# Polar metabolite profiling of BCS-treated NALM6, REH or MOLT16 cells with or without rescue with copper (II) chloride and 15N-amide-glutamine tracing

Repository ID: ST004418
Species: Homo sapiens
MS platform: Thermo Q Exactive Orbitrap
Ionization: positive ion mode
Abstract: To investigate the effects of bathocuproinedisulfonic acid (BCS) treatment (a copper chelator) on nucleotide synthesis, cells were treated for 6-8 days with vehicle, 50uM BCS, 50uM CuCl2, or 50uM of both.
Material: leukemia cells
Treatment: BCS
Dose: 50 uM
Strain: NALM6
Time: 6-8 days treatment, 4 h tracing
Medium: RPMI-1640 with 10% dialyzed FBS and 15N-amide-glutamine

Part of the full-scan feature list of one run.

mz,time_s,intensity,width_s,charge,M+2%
707.071,522,4.1e5,9,-,-
366.130,522,4.0e5,10,-,-
499.056,522,3.9e5,10,-,-
285.046,522,3.3e5,12,-,-
721.051,522,2.7e5,12,-,-
174.998,522,2.5e5,12,-,-
111.092,522,2.3e5,15,-,-
450.046,522,1.9e5,10,-,-
503.050,522,1.9e5,7,-,-
442.058,522,1.9e5,12,-,-
395.045,522,1.7e5,12,-,-
552.060,522,1.3e5,10,-,-
375.197,522,1.2e5,12,-,-
410.071,522,1.2e5,15,-,-
342.101,522,1.1e5,27,-,-
228.050,522,8.5e4,18,-,-
411.119,523,6.2e5,7,-,-
448.049,523,4.6e5,10,-,-
319.062,523,4.6e5,37,1,-
501.053,523,4.5e5,7,-,-
197.056,523,4.2e5,13,-,-
141.999,523,3.9e5,19,-,-
497.059,523,3.7e5,10,-,-
170.045,523,2.5e5,10,-,-
349.122,523,2.4e5,10,-,-
113.035,523,2.1e5,22,-,-
310.124,523,1.6e5,21,-,-
88.022,523,1.5e5,453,-,-
311.108,523,1.4e5,9,-,-
377.119,523,1.3e5,13,-,-
294.089,523,9.9e4,18,-,-
204.064,523,8.2e4,12,-,-
335.036,523,7.5e4,21,-,-
78.067,525,6.1e5,12,-,-
256.103,525,4.6e5,21,-,-
133.062,525,2.7e5,10,-,-
361.086,525,1.6e5,12,-,-
236.998,525,1.5e5,12,-,-
103.087,525,1.4e5,12,-,-
115.050,525,1.1e5,10,-,-
241.022,525,8.7e4,9,-,-
284.293,525,7.2e4,28,-,-
270.147,525,6.5e4,12,-,-
114.066,526,5.5e5,15,-,-
284.105,526,4.6e5,10,-,-
275.075,526,4.0e5,35,-,-
255.058,526,3.6e5,10,-,-
135.096,526,3.2e5,13,-,-
98.984,526,2.4e5,12,-,-
189.196,526,2.3e5,16,-,-
139.123,526,2.2e5,10,-,-
72.055,526,2.0e5,12,-,-
213.048,526,1.7e5,25,-,-
117.102,526,1.5e5,212,-,-
87.079,526,1.2e5,9,-,-
454.119,526,1.1e5,27,-,-
270.102,526,1.0e5,15,-,-
424.143,526,7.9e4,12,-,-
90.091,526,7.8e4,27,-,-
202.180,526,7.5e4,22,-,-
120.044,528,1.9e5,24,-,-
71.073,528,1.9e5,13,-,-
294.108,528,1.5e5,10,-,-
371.040,528,1.4e5,25,-,-
149.035,528,1.3e5,10,-,-
123.989,528,1.0e5,15,-,-
128.107,528,1.0e5,41,-,-
182.033,528,7.9e4,12,-,-
141.006,528,7.1e4,13,-,-
97.028,528,6.9e4,21,-,-
295.112,528,6.3e4,6,-,-
198.149,528,6.0e4,22,-,-
132.087,529,5.6e5,7,-,-
259.107,529,4.7e5,18,-,-
132.083,529,4.0e5,13,-,-
132.061,529,3.3e5,10,-,-
432.141,529,2.6e5,13,-,-
322.123,529,2.3e5,12,-,-
314.107,529,2.0e5,24,-,-
132.097,529,1.6e5,7,-,-
132.116,529,1.6e5,15,-,-
199.060,529,1.4e5,16,-,-
102.128,529,1.3e5,40,-,-
252.120,529,1.2e5,10,-,-
132.035,529,1.2e5,15,-,-
676.057,529,1.2e5,7,-,-
102.091,529,1.1e5,195,-,-
205.086,529,8.6e4,27,-,-
166.062,529,6.7e4,9,-,-
132.072,530,5.6e5,13,-,-
296.096,530,3.2e5,56,-,-
296.064,530,2.5e5,13,-,-
258.131,530,2.0e5,18,-,-
288.054,530,1.4e5,16,-,-
356.070,530,1.2e5,16,-,-
515.212,530,1.2e5,9,-,-
612.167,530,1.0e5,12,-,-
221.018,530,8.6e4,9,-,-
415.082,530,8.5e4,22,-,-
352.087,530,5.6e4,10,-,-
363.069,532,1.7e5,13,-,-
393.101,532,1.3e5,27,-,-
358.113,532,1.1e5,10,-,-
130.063,533,5.9e5,9,-,-
123.040,533,3.1e5,28,-,-
251.123,533,3.0e5,15,-,-
211.019,533,3.0e5,15,-,-
159.076,533,2.7e5,19,-,-
136.039,533,2.7e5,108,-,-
293.009,533,2.6e5,15,-,-
688.108,533,2.3e5,12,-,-
343.042,533,1.1e5,12,-,-
377.049,533,9.3e4,16,-,-
292.013,533,9.2e4,13,-,-
279.091,533,9.1e4,18,-,-
385.051,533,8.9e4,6,-,-
467.043,533,6.8e4,9,-,-
160.133,533,6.8e4,21,-,-
136.087,533,6.5e4,13,-,-
145.050,533,6.3e4,12,-,-
293.085,535,5.3e5,34,-,-
129.066,535,2.3e5,19,-,-
204.086,535,6.0e4,13,-,-
408.112,536,2.1e5,24,-,-
390.059,536,1.5e5,16,-,-
98.984,536,1.2e5,10,-,-
199.144,536,1.1e5,211,-,-
300.069,536,1.0e5,47,-,-
297.056,536,1.0e5,12,-,-
405.207,536,8.7e4,18,-,-
237.163,536,8.4e4,30,-,-
309.128,536,7.8e4,12,-,-
305.096,536,6.6e4,13,-,-
377.084,536,6.1e4,9,-,-
194.052,536,5.9e4,9,-,-
345.075,538,9.2e4,13,-,-
119.045,539,1.2e5,16,-,-
401.067,539,6.8e4,13,-,-
284.075,539,6.8e4,9,-,-
227.054,539,6.1e4,15,-,-
96.044,539,5.5e4,10,-,-
323.093,541,6.1e5,13,-,-
268.101,541,3.9e5,15,-,-
214.032,541,3.9e5,9,-,-
248.034,541,3.2e5,12,-,-
345.055,541,2.9e5,13,-,-
228.111,541,2.1e5,12,-,-
459.073,541,1.4e5,16,-,-
223.092,541,1.2e5,15,-,-
192.040,541,1.1e5,7,-,-
380.080,541,1.1e5,12,-,-
72.081,541,1.1e5,12,-,-
367.036,541,1.0e5,10,-,-
370.050,541,1.0e5,10,-,-
234.076,541,8.7e4,9,-,-
143.154,541,6.2e4,9,-,-
312.091,541,6.1e4,16,-,-
419.080,542,2.9e5,15,-,-
378.149,542,1.6e5,15,-,-
391.097,542,1.3e5,13,-,-
461.358,542,1.3e5,15,-,-
444.378,542,1.2e5,15,-,-
339.106,542,9.7e4,9,-,-
307.025,542,5.6e4,9,-,-
102.068,544,6.3e5,7,-,-
164.067,544,2.6e5,25,-,-
192.087,544,1.6e5,27,-,-
99.055,544,1.4e5,9,-,-
95.060,544,1.3e5,7,-,-
139.018,544,7.5e4,21,-,-
314.033,544,5.6e4,7,-,-
686.092,545,2.6e5,13,-,-
237.107,545,1.3e5,15,-,-
113.107,545,1.1e5,19,-,-
85.041,545,8.8e4,6,-,-
457.303,545,8.5e4,10,-,-
283.174,545,5.5e4,7,-,-
136.062,547,6.4e5,16,-,-
332.560,547,3.1e5,10,2,-
374.129,547,3.1e5,12,-,-
73.790,547,3.0e5,10,-,-
169.986,547,2.7e5,6,-,-
154.990,547,2.4e5,18,-,-
130.062,547,2.4e5,6,-,-
146.165,547,2.3e5,46,-,-
582.988,547,1.3e5,12,-,-
243.097,547,1.2e5,12,-,-
317.122,547,1.2e5,6,-,-
421.334,547,7.5e4,22,-,-
384.294,547,7.2e4,15,-,-
194.085,547,7.0e4,18,-,-
171.040,547,7.0e4,21,-,-
437.091,548,3.2e5,19,-,-
789.124,548,2.5e5,9,-,-
295.138,548,2.1e5,6,-,-
542.069,548,1.2e5,9,-,-
115.123,548,8.1e4,10,-,-
157.134,548,7.6e4,66,-,-
135.102,548,7.2e4,13,-,-
458.100,548,6.8e4,6,-,-
